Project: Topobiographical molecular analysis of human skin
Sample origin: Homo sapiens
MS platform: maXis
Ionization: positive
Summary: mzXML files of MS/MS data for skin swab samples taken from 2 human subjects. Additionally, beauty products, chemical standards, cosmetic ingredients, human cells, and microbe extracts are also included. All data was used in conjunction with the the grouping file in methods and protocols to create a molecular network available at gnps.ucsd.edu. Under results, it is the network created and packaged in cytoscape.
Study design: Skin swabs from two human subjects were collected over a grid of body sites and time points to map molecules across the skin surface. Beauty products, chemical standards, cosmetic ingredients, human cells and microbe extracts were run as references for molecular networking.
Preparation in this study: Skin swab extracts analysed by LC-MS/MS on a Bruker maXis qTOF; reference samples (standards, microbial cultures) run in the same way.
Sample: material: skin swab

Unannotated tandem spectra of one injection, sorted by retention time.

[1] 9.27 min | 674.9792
115.115 73
173.152 164
309.760 79
337.105 251
365.138 265
633.404 73
670.964 127
671.479 181
672.512 82
674.972 999

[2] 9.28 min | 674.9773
115.111 125
117.092 115
173.152 185
337.102 200
365.136 346
666.447 164
666.969 121
670.512 100
671.475 334
674.973 999

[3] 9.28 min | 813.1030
115.112 129
117.091 96
173.153 188
231.197 94
801.596 53
809.613 420
810.117 999
810.617 498
811.115 280
813.098 287

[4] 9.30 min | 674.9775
115.111 146
173.155 159
231.196 82
337.105 131
666.459 87
666.967 98
670.012 87
671.467 367
672.467 113
674.976 999

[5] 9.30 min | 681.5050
173.153 127
337.108 184
365.137 322
677.953 148
678.449 138
678.526 999
679.027 844
679.109 129
679.527 686
681.499 434

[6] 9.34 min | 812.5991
115.112 60
117.091 46
173.155 75
231.194 67
233.173 38
801.099 69
809.614 868
810.117 999
810.616 520
812.592 903

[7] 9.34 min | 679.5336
117.093 143
337.108 760
365.135 999
366.142 215
670.504 196
675.971 277
676.019 272
677.451 401
677.951 358
679.525 645

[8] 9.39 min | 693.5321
117.093 164
173.154 214
362.902 63
365.133 128
371.248 70
676.680 70
685.014 82
686.518 96
688.495 65
693.529 999

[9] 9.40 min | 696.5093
173.153 148
174.153 125
175.135 165
231.194 108
362.888 97
685.017 148
693.531 999
694.029 766
694.534 474
696.509 531

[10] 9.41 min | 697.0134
117.091 164
173.153 177
685.015 130
685.522 138
688.006 88
693.528 588
694.032 999
694.538 559
695.042 162
697.011 286

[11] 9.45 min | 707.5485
115.112 132
173.155 148
365.137 999
366.137 140
496.282 197
704.000 374
704.492 300
704.996 300
705.490 136
707.543 781

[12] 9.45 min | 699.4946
115.112 61
117.089 35
173.152 60
243.174 29
687.492 41
696.009 826
696.510 999
697.013 472
697.513 196
699.490 177
